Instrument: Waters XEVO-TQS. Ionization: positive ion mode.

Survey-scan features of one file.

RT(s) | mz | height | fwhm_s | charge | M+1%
240 | 179.171 | 3.0e6 | 22 | - | -
240 | 182.948 | 2.5e6 | 27 | - | -
242 | 102.105 | 3.9e6 | 63 | - | -
242 | 217.128 | 2.5e6 | 12 | - | -
242 | 235.819 | 2.4e6 | 12 | - | -
242 | 199.334 | 2.1e6 | 18 | - | -
242 | 222.825 | 2.1e6 | 31 | - | -
242 | 220.969 | 1.9e6 | 18 | - | -
244 | 131.037 | 1.3e7 | 12 | - | -
244 | 130.717 | 1.1e7 | 14 | - | -
244 | 131.293 | 9.2e6 | 43 | - | -
244 | 130.525 | 6.9e6 | 51 | - | -
244 | 111.770 | 6.3e6 | 41 | - | -
244 | 111.642 | 5.4e6 | 43 | - | -
244 | 112.731 | 4.3e6 | 92 | - | -
244 | 68.949 | 3.8e6 | 90 | - | -
244 | 177.315 | 2.8e6 | 108 | - | -
244 | 178.531 | 2.6e6 | 35 | - | -
244 | 83.607 | 2.4e6 | 16 | - | -
244 | 179.043 | 2.4e6 | 12 | - | -
244 | 239.211 | 2.1e6 | 20 | - | -
244 | 138.846 | 2.0e6 | 18 | - | -
246 | 128.093 | 4.7e6 | 8 | - | -
246 | 127.965 | 3.9e6 | 37 | - | -
246 | 85.143 | 3.8e6 | 20 | - | -
246 | 127.837 | 3.8e6 | 16 | - | -
246 | 128.349 | 2.9e6 | 29 | - | -
246 | 128.477 | 2.6e6 | 27 | - | -
246 | 199.270 | 2.4e6 | 53 | - | -
246 | 129.885 | 2.3e6 | 18 | - | -
246 | 129.949 | 2.3e6 | 39 | - | -
246 | 280.496 | 2.2e6 | 43 | - | -
248 | 128.157 | 4.5e6 | 14 | - | -
248 | 128.413 | 4.1e6 | 18 | - | -
248 | 193.637 | 3.8e6 | 104 | - | -
248 | 148.575 | 2.7e6 | 31 | - | -
248 | 195.173 | 2.6e6 | 51 | - | -
248 | 223.017 | 2.1e6 | 16 | - | -
248 | 69.973 | 1.9e6 | 12 | - | -
248 | 181.411 | 1.7e6 | 24 | - | -
